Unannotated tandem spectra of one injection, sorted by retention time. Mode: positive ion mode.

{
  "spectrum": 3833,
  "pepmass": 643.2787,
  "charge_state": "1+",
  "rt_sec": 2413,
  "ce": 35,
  "mz": [611.2030,490.1251,325.2318],
  "intensity": [10000,413,260]
}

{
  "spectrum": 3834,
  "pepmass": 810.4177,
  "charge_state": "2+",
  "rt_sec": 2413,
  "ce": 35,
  "mz": [1222.5916,1221.5273,1165.5741,1164.5297,1065.5442,793.5469,788.1246,737.4403,736.5911,727.7365,722.6078,680.4611,679.8231,666.0879],
  "intensity": [454,728,893,1840,724,712,1809,765,10000,478,1541,2693,3035,1512]
}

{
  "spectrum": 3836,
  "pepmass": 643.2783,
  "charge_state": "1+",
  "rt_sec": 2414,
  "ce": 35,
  "mz": [611.2348,490.2657,325.1646],
  "intensity": [10000,321,230]
}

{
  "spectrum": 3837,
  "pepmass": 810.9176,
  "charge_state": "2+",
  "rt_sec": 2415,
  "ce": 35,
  "mz": [1221.5312,1165.5718,1164.5746,1065.4958,793.4370,788.5367,787.8817,737.4197,736.5696,722.6132,680.9650,680.0560,666.4568,665.8232],
  "intensity": [724,1018,1780,787,615,885,920,823,10000,1469,533,5186,569,920]
}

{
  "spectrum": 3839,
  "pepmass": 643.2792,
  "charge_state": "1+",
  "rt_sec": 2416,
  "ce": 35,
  "mz": [611.2220,490.2083,325.1387],
  "intensity": [10000,341,264]
}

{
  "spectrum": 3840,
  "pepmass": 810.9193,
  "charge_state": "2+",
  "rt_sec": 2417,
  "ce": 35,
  "mz": [1221.6484,1165.5464,1164.5286,1065.4575,793.6962,788.0696,736.9975,736.3604,727.9009,722.6509,680.9172,680.0483,666.5197,665.8426],
  "intensity": [1026,1405,2649,1301,1042,2455,7358,10000,714,2224,949,7900,936,1143]
}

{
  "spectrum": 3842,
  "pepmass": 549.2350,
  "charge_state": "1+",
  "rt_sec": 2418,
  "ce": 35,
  "mz": [542.8401,537.0294,531.2004,513.1913,505.1358,502.7854,483.3354,455.8217,417.2941,413.3099,397.1677,387.0945,335.1039,221.1494],
  "intensity": [717,1682,10000,1694,1494,687,634,1027,1390,743,4893,1738,2000,2142]
}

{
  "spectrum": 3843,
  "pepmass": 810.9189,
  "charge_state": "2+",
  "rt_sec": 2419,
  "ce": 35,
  "mz": [1221.5471,1165.5398,1164.5322,1065.4949,994.4377,793.5807,788.0914,737.4833,736.5811,728.0264,722.6372,680.8979,680.0526,666.0851],
  "intensity": [782,1000,1666,749,403,718,1855,710,10000,451,1426,408,5098,1448]
}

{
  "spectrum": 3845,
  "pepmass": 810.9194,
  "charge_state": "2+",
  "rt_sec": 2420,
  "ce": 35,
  "mz": [1221.5623,1165.5562,1164.5341,1065.4814,994.4666,793.2253,788.5417,787.8488,737.4331,736.5512,727.6955,722.6340,680.0792,666.0616],
  "intensity": [690,1035,1744,856,515,905,1142,1138,1130,10000,618,1411,5640,1366]
}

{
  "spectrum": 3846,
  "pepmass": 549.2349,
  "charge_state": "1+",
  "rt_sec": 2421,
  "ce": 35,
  "mz": [542.7737,537.3511,531.1880,521.5226,513.2082,505.3687,503.2779,461.1877,417.3230,397.2751,387.2352,379.2646,335.1476,221.1791],
  "intensity": [2123,2671,10000,1593,1287,2301,2140,1915,2244,5210,1783,1231,1163,1310]
}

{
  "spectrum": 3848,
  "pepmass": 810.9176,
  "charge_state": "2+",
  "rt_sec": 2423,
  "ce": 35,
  "mz": [1222.5565,1221.5126,1165.5618,1164.5231,1065.4847,994.4058,793.5958,788.1210,736.6299,727.7427,722.6674,681.0791,680.0577,666.0618],
  "intensity": [427,663,923,1720,786,391,729,1790,10000,403,1498,381,4802,1381]
}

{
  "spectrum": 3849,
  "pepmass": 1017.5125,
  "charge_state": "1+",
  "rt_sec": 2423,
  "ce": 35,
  "mz": [999.3840,955.4105,939.3778,901.3693,897.7111,865.5707,855.2748,813.5447,767.3770,736.2869,716.5729,686.6262,588.6969,352.2723],
  "intensity": [10000,2786,1669,1569,2974,1791,2455,2556,1780,1796,2040,3018,1727,1882]
}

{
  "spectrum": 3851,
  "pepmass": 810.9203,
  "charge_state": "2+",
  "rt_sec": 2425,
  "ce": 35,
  "mz": [1222.5511,1221.5066,1165.5725,1164.5365,1065.4819,994.4632,793.3101,788.1418,736.9944,736.3857,727.6913,722.5988,680.0611,666.0993],
  "intensity": [764,1171,1439,2529,1181,658,977,2827,6338,10000,817,1974,8032,1948]
}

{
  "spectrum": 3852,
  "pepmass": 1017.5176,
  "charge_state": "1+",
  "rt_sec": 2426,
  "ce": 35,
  "mz": [981.2874,979.5852,973.3875,971.4803,957.1793,943.5314,893.8865,864.8827,855.5726,854.7529,829.5326,689.0413,643.5978,536.6952],
  "intensity": [3501,5088,7515,8521,8164,5713,3406,4006,3809,7539,10000,3069,6099,2996]
}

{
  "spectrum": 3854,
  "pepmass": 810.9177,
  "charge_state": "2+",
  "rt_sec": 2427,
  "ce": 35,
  "mz": [1221.5587,1165.5620,1164.5156,1065.5696,793.5912,788.1208,737.0163,736.3450,723.1287,722.3635,681.0428,680.0372,666.5307,665.8773],
  "intensity": [1030,1504,2754,1168,1422,2734,7617,10000,964,1455,853,8608,1201,1315]
}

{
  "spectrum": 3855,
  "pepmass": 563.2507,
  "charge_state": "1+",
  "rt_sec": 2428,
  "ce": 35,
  "mz": [553.9770,545.3395,534.0656,532.6399,531.5947,519.4040,517.3301,479.0909,431.2527,400.7126,369.3300,351.2541,335.1646,235.0343],
  "intensity": [1710,9233,10000,1370,2163,2756,1450,1777,1753,3679,2235,5737,2832,1520]
}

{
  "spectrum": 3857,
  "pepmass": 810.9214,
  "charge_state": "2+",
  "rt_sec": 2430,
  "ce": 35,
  "mz": [1222.6073,1221.5905,1165.5674,1164.5435,1065.4725,793.1994,788.1369,737.4401,736.5796,722.6578,680.5219,679.8632,666.5506,665.8705],
  "intensity": [514,875,975,1848,776,768,1996,735,10000,1637,2686,3330,563,847]
}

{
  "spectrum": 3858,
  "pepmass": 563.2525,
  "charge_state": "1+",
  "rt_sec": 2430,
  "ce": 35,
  "mz": [553.9767,545.0884,534.1053,532.2896,519.4029,516.9877,484.7810,475.3740,401.0069,369.3143,351.2527,335.1580,317.1201,235.1969],
  "intensity": [1543,10000,5654,1111,1641,779,919,2010,1048,1455,4072,938,801,1426]
}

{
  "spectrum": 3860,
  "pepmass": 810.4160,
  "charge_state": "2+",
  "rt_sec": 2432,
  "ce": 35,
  "mz": [1221.5621,1165.5591,1164.4938,1065.4788,793.2497,788.1522,737.0087,736.3390,723.0278,722.3786,680.4770,679.8080,666.5286,665.8593],
  "intensity": [1373,1542,2759,1293,1304,3132,7261,10000,1213,1263,4072,4790,1026,1439]
}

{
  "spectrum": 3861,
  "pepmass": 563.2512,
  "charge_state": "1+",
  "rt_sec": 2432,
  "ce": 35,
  "mz": [554.1186,545.2241,534.0191,532.1286,519.3116,503.4155,477.4806,475.3784,432.6524,431.3958,400.7144,369.1286,351.2264,335.2216],
  "intensity": [2566,6743,10000,942,1366,795,737,778,876,1289,1169,1090,3682,1659]
}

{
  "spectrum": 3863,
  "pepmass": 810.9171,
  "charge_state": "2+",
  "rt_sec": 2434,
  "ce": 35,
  "mz": [1221.5505,1165.5389,1164.5172,1065.4648,793.5277,788.5993,787.8535,737.4769,736.5980,727.7001,723.0122,722.3906,680.0258,665.7833],
  "intensity": [794,1019,1759,760,927,1066,1033,916,10000,656,739,789,5361,740]
}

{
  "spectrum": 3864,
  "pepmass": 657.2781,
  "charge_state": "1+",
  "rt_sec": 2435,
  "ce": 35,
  "mz": [613.3187,407.1108,363.2457,346.1908,275.1465],
  "intensity": [1398,10000,5918,397,628]
}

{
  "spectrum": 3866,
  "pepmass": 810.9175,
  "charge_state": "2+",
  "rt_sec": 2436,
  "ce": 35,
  "mz": [1221.5369,1165.5415,1164.5216,1065.4529,801.5826,793.2524,788.0983,736.9633,736.3452,727.7769,722.6296,680.8839,680.0526,666.1335],
  "intensity": [1370,1646,3242,1415,718,1522,3350,9731,10000,950,2542,702,9355,2576]
}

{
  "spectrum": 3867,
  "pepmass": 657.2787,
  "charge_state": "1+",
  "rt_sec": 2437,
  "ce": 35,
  "mz": [613.2771,431.3364,407.1066,363.2286,346.2847,275.1250],
  "intensity": [1169,212,10000,6577,408,652]
}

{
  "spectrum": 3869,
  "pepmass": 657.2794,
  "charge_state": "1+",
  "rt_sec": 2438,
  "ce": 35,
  "mz": [613.2733,431.2630,407.1148,363.2662,346.2876,275.2345],
  "intensity": [1382,273,10000,7490,442,656]
}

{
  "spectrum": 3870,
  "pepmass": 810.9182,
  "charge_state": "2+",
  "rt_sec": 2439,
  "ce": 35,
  "mz": [1222.5659,1221.5582,1165.5828,1164.5303,1065.5018,793.2769,788.5415,787.8679,737.4575,736.5776,727.6805,722.5925,680.0839,666.0926],
  "intensity": [474,773,1088,1849,852,836,840,989,931,10000,740,1500,5479,1221]
}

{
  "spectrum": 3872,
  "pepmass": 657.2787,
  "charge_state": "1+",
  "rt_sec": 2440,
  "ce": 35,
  "mz": [613.2466,407.1582,363.2180,346.2175,275.2099],
  "intensity": [777,10000,6328,388,590]
}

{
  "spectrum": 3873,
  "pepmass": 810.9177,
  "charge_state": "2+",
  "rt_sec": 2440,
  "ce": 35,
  "mz": [1221.5283,1165.5613,1164.5181,1065.4912,793.2001,788.1136,736.9986,736.3625,727.7021,723.0601,722.3813,680.4586,679.8065,666.0685],
  "intensity": [1097,1416,2407,1165,1230,3208,6924,10000,798,1146,1255,3801,4768,2090]
}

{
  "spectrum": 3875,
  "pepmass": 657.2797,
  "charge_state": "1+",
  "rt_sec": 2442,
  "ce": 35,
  "mz": [613.3226,407.1394,363.2499,346.2504,275.2352],
  "intensity": [760,10000,5269,374,550]
}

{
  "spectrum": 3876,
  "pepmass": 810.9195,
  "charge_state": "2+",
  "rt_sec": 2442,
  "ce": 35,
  "mz": [1221.5422,1165.6228,1164.5493,1065.4751,793.2206,788.1207,737.4045,736.5757,727.7285,722.6337,680.9552,680.0620,666.4937,665.8218],
  "intensity": [689,833,1497,688,889,1849,1038,10000,425,1390,565,4915,648,769]
}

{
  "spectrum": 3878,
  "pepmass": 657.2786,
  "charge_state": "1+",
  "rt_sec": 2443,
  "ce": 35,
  "mz": [613.3170,407.1738,363.2919,346.2704,275.1686],
  "intensity": [938,10000,5835,356,569]
}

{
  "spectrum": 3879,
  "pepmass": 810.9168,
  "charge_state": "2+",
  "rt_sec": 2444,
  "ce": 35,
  "mz": [1221.5529,1165.5542,1164.5360,1065.5327,793.2225,788.5747,787.8528,737.0101,736.3531,723.0375,722.4066,680.4860,679.8043,665.8864],
  "intensity": [1227,1478,3008,1161,1530,1257,1483,6611,10000,1078,1154,3909,4700,1091]
}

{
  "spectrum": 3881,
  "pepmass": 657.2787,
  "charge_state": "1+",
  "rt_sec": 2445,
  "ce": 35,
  "mz": [613.3920,407.1288,363.2987,346.2681,275.2192],
  "intensity": [388,10000,4446,295,523]
}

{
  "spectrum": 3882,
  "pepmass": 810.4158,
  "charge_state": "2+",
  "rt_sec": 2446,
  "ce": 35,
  "mz": [1221.5416,1165.5239,1164.5627,1065.4813,793.6641,788.1342,737.4605,736.5836,723.0611,722.4053,680.4943,679.8493,666.4953,665.8810],
  "intensity": [822,1014,1748,828,775,1816,717,10000,641,916,2343,3354,701,882]
}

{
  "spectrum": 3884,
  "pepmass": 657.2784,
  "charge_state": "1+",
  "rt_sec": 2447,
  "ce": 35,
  "mz": [613.2709,407.1260,363.2482,346.2932,275.1350],
  "intensity": [387,10000,4304,278,474]
}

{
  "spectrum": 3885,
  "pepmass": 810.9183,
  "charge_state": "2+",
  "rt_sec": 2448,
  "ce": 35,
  "mz": [1221.4907,1165.5493,1164.5531,1065.4827,793.2172,788.5370,787.8777,737.4446,736.5899,723.0371,722.4056,680.9417,680.0580,666.1275],
  "intensity": [805,972,1624,759,941,942,1212,694,10000,790,746,469,5249,1301]
}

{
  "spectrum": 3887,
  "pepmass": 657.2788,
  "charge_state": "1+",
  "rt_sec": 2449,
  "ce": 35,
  "mz": [613.2283,407.1432,363.3145,346.2181,275.2055],
  "intensity": [332,10000,4136,344,430]
}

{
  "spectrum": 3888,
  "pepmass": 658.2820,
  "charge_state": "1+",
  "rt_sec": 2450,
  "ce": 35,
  "mz": [626.2476,614.3002,408.2285,407.1660,364.2114,363.2099,347.2846,276.1564,275.2513],
  "intensity": [263,1279,10000,6025,4089,3394,256,358,496]
}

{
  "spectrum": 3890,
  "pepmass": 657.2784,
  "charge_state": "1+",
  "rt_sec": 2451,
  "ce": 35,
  "mz": [613.2742,407.1520,363.2200,346.1977,275.1994],
  "intensity": [375,10000,4133,304,426]
}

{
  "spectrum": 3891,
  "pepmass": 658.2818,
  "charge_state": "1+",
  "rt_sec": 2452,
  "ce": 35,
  "mz": [626.3018,614.3032,408.1283,407.0997,364.2328,363.2348,347.2640,275.1506],
  "intensity": [736,1749,10000,6216,4534,2832,336,455]
}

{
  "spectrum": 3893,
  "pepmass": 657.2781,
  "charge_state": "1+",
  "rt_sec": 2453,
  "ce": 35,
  "mz": [613.3157,407.1229,363.2372,346.1642,275.1560],
  "intensity": [323,10000,3962,301,468]
}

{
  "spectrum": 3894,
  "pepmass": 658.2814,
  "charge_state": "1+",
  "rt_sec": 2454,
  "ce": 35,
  "mz": [626.2078,614.2712,408.1379,407.1611,364.2605,363.2456,346.1863,276.2169,275.1447],
  "intensity": [1213,1881,10000,6924,4817,3530,265,314,465]
}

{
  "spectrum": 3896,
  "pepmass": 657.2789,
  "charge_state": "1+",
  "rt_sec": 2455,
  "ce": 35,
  "mz": [613.2546,407.1337,363.2064,346.2000,275.1269],
  "intensity": [318,10000,3823,304,429]
}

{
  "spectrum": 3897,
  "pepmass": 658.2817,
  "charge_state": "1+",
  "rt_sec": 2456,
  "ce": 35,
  "mz": [626.2067,614.2556,408.1558,407.1144,364.2653,363.2564,347.2733,276.2301,275.1889],
  "intensity": [656,1127,10000,6816,4104,2783,304,455,435]
}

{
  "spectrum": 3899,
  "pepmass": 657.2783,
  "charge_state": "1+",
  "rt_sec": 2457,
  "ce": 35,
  "mz": [613.3836,407.1164,363.2640,346.1684,275.1471],
  "intensity": [328,10000,3943,274,400]
}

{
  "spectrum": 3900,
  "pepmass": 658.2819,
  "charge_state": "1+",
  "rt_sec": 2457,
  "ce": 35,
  "mz": [626.1457,614.3013,408.1682,407.1447,364.2272,363.2304,347.2921,346.2453,276.2605,275.1391],
  "intensity": [518,1384,10000,6714,4070,3135,294,278,289,470]
}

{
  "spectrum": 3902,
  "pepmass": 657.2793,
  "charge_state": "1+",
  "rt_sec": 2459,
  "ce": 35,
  "mz": [613.3270,407.1187,363.2475,346.2448,275.1991],
  "intensity": [284,10000,3704,261,418]
}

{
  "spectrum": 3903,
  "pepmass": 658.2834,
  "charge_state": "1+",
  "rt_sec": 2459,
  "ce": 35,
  "mz": [626.1395,614.3383,408.2241,407.1383,364.2339,363.2505,347.2125,276.2209,275.1347],
  "intensity": [314,1201,10000,6865,3994,3203,299,371,528]
}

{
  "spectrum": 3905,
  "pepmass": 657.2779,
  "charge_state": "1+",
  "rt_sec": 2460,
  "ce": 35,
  "mz": [613.2590,407.1377,363.2233,346.2113,275.2064],
  "intensity": [287,10000,3806,236,430]
}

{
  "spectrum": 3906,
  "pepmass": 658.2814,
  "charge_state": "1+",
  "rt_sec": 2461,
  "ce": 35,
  "mz": [614.2921,408.1729,407.1470,364.2527,363.2505,347.2531,276.2282,275.0992],
  "intensity": [1006,10000,6235,4136,2751,332,383,510]
}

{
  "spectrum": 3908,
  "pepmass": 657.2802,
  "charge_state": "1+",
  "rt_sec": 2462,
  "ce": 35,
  "mz": [613.3495,407.1106,363.2678,346.2519,275.1670],
  "intensity": [285,10000,3799,258,413]
}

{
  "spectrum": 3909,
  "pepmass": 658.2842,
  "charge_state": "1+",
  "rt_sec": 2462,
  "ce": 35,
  "mz": [614.3503,408.1221,407.1166,364.2609,363.2318,347.2008,346.3033,276.1905,275.0955],
  "intensity": [723,10000,6724,3972,3015,219,268,324,408]
}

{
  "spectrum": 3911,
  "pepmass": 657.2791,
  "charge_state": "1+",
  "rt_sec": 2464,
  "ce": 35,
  "mz": [613.2522,407.1088,363.2941,346.2463,275.2216],
  "intensity": [287,10000,3652,264,443]
}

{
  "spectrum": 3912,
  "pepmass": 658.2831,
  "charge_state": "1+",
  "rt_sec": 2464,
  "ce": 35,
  "mz": [614.2843,408.1520,407.1349,364.2482,363.2330,347.1701,346.1995,276.2324,275.1757],
  "intensity": [1309,10000,6533,4338,3359,255,235,281,458]
}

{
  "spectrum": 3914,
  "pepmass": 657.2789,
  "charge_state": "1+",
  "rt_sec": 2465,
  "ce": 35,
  "mz": [613.3417,407.1436,363.3176,346.2021,275.1547],
  "intensity": [290,10000,3738,263,384]
}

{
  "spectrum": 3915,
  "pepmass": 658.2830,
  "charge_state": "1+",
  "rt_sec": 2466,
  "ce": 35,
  "mz": [614.3079,408.1649,407.1826,364.2242,363.2529,347.3023,346.2665,276.1490,275.1169],
  "intensity": [868,10000,6841,3928,2761,313,217,251,429]
}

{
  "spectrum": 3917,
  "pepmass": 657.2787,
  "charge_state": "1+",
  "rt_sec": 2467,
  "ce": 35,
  "mz": [613.3366,407.1577,363.2292,346.1888,275.1435],
  "intensity": [299,10000,3823,278,416]
}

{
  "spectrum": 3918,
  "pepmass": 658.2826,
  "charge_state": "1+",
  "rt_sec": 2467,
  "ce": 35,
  "mz": [614.3459,408.1586,407.1380,364.2328,363.2293,347.3011,346.2702,276.1549,275.1213],
  "intensity": [1239,10000,6138,3623,3271,235,233,344,421]
}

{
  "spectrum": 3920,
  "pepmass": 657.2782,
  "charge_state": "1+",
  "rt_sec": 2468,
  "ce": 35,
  "mz": [613.3546,407.1368,363.2144,346.2079,275.1147],
  "intensity": [277,10000,3796,245,432]
}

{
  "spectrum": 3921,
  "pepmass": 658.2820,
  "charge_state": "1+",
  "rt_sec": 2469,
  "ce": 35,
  "mz": [614.4116,408.1422,407.1398,364.3018,363.2590,347.2682,346.2003,276.1416,275.1638],
  "intensity": [792,10000,6699,4087,2927,231,209,347,468]
}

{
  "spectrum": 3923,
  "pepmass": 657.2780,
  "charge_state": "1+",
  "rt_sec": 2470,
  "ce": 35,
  "mz": [613.2700,407.1230,363.2029,346.2026,275.1147],
  "intensity": [321,10000,3718,267,395]
}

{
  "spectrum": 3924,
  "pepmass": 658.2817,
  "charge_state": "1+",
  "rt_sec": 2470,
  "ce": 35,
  "mz": [614.3143,408.2283,407.1502,364.3657,363.3091,347.2696,346.1827,276.1655,275.1504],
  "intensity": [1077,10000,6406,3894,3096,256,215,325,452]
}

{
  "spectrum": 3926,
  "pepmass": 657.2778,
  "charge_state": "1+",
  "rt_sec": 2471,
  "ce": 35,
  "mz": [613.3256,407.1310,363.2771,346.2951,275.2540],
  "intensity": [264,10000,3674,275,436]
}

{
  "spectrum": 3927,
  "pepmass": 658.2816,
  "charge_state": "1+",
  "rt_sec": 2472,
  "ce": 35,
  "mz": [614.2949,408.1342,407.1387,364.2300,363.2203,347.2925,346.2398,276.1726,275.1288],
  "intensity": [958,10000,6655,4172,3169,260,223,255,400]
}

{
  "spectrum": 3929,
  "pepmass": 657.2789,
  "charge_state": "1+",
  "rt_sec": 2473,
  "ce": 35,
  "mz": [613.2838,407.1710,363.2490,346.1880,275.2268],
  "intensity": [314,10000,3638,264,404]
}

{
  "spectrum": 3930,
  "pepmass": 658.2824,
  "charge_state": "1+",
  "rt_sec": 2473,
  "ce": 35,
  "mz": [614.2971,408.1580,407.1535,364.2509,363.2460,347.2242,346.1663,276.2349,275.2530],
  "intensity": [730,10000,6357,4089,2559,280,204,346,420]
}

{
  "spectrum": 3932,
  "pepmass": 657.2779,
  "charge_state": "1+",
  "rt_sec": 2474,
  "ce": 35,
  "mz": [613.2846,407.1336,363.2341,346.2166,275.1227],
  "intensity": [263,10000,3584,264,358]
}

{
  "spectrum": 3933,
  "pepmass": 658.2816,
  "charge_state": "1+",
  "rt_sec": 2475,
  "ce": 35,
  "mz": [614.3210,408.1514,407.1850,364.3141,363.2204,347.2267,346.2656,276.2104,275.1165],
  "intensity": [1016,10000,6816,3850,2725,223,226,343,412]
}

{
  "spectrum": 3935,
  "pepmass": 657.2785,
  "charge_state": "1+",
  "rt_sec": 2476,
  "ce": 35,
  "mz": [613.3672,407.1285,363.2435,346.1736,275.1413],
  "intensity": [293,10000,3574,266,400]
}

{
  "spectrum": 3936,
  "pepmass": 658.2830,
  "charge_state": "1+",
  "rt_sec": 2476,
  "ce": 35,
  "mz": [614.4510,613.8395,408.1429,407.1733,364.2281,363.2274,347.2586,276.1426,275.0872],
  "intensity": [825,308,10000,6909,4050,3020,225,390,350]
}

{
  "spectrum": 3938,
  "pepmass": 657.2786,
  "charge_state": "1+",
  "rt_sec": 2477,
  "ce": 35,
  "mz": [613.3959,407.1207,363.2327,346.2000,275.1041],
  "intensity": [280,10000,3477,250,402]
}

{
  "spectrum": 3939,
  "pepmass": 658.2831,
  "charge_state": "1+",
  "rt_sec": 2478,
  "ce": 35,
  "mz": [614.3029,408.1577,407.1368,364.2543,363.2383,347.2670,346.2646,276.1747,275.1815],
  "intensity": [807,10000,6196,3467,2664,227,215,257,310]
}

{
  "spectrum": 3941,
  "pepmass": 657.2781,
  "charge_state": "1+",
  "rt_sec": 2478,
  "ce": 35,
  "mz": [613.3615,407.1297,363.2494,346.2367,275.1494],
  "intensity": [286,10000,3591,289,413]
}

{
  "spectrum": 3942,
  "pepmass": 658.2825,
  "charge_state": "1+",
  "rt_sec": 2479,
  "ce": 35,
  "mz": [614.3268,408.1384,407.1337,364.2192,363.2346,347.2780,346.2442,276.2124,275.1737],
  "intensity": [916,10000,6963,4265,2881,284,241,433,528]
}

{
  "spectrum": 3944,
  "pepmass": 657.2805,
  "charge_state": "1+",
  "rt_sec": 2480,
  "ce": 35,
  "mz": [613.3237,407.1501,363.2499,346.2235,275.1349],
  "intensity": [256,10000,3638,291,379]
}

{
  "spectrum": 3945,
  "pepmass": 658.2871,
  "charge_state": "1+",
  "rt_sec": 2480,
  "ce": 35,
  "mz": [614.3267,408.1478,407.1426,364.3023,363.2352,347.3196,276.2415,275.1300],
  "intensity": [1108,10000,6533,4089,3008,322,401,425]
}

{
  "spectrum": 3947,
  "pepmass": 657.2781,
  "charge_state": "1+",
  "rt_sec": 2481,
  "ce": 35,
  "mz": [613.3271,407.1224,363.2427,346.2167,275.1978],
  "intensity": [243,10000,3840,298,419]
}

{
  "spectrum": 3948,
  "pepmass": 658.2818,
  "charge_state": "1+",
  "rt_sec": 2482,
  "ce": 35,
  "mz": [614.3950,408.1654,407.1674,364.2427,363.2355,347.2844,346.2502,276.2425,275.1196],
  "intensity": [1002,10000,6440,4216,3281,301,298,388,471]
}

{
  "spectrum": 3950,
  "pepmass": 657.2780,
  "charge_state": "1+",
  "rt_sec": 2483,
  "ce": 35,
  "mz": [613.2848,407.1198,363.2323,346.2533,275.1287],
  "intensity": [273,10000,3892,304,399]
}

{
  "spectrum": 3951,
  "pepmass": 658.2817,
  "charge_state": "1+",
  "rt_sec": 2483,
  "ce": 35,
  "mz": [614.3030,408.1436,407.1493,364.2679,363.2651,347.3123,346.2352,276.1346,275.1575],
  "intensity": [1015,10000,6411,4260,3240,353,208,351,396]
}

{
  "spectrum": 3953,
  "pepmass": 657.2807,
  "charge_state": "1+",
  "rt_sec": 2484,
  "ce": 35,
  "mz": [613.3599,407.1421,363.2531,346.1912,275.1541],
  "intensity": [260,10000,3914,301,434]
}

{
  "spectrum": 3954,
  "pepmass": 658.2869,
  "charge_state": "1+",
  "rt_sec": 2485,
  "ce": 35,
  "mz": [614.2972,408.1688,407.1711,364.3253,363.2065,347.3135,346.2874,276.1989,275.1500],
  "intensity": [921,10000,6631,4468,3147,287,234,336,514]
}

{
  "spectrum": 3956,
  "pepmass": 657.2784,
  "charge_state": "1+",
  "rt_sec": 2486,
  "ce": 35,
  "mz": [613.3522,407.1322,363.2455,346.1733,275.1314],
  "intensity": [250,10000,3928,264,428]
}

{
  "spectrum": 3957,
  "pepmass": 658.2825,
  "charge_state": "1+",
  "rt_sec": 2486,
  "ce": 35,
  "mz": [614.3471,408.1368,407.1318,364.2290,363.2100,347.2891,346.2128,276.1284,275.0943],
  "intensity": [753,10000,6719,3977,3154,257,235,271,388]
}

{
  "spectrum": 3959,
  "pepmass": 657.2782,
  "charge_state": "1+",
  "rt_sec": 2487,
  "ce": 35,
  "mz": [613.2773,407.1128,363.2354,346.2535,275.1689],
  "intensity": [269,10000,3940,273,418]
}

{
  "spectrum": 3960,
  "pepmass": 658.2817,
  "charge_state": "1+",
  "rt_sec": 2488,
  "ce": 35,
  "mz": [614.3745,408.1326,407.1375,364.2271,363.2219,347.2834,276.2432,275.1204],
  "intensity": [744,10000,6294,3896,2864,247,312,409]
}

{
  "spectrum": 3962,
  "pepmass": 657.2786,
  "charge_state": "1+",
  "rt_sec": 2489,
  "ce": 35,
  "mz": [613.2164,407.1465,363.2479,346.2791,275.2521],
  "intensity": [252,10000,3979,275,428]
}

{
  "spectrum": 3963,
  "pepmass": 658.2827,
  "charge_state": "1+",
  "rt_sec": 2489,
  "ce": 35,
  "mz": [614.3112,408.1369,407.1493,364.2395,363.2396,347.2095,276.2790,275.1547],
  "intensity": [660,10000,6152,3818,2839,275,289,406]
}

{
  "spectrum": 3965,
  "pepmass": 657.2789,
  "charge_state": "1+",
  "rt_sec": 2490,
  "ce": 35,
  "mz": [613.3457,407.1360,363.2531,346.3077,275.2047],
  "intensity": [231,10000,3840,270,431]
}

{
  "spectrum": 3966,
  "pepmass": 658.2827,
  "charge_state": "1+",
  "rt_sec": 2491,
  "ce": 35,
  "mz": [614.3174,408.1097,407.1348,364.2253,363.2264,347.1937,346.1199,276.1870,275.1315],
  "intensity": [956,10000,6846,4233,3435,234,204,369,494]
}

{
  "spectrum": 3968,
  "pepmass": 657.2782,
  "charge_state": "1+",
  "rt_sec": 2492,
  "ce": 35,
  "mz": [613.3041,407.1376,363.2448,346.2391,275.2023],
  "intensity": [246,10000,3972,280,493]
}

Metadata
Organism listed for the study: Eucalyptus camaldulensis
Mass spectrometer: LTQ-FT (Thermo Fisher Scientific)
Sample: organism: Eucalyptus camaldulensis; isolate: KDRI2022_SE32_EC0001; tissue: leaf
Data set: Eucalyptus camaldulensis leaf metabolite analysis
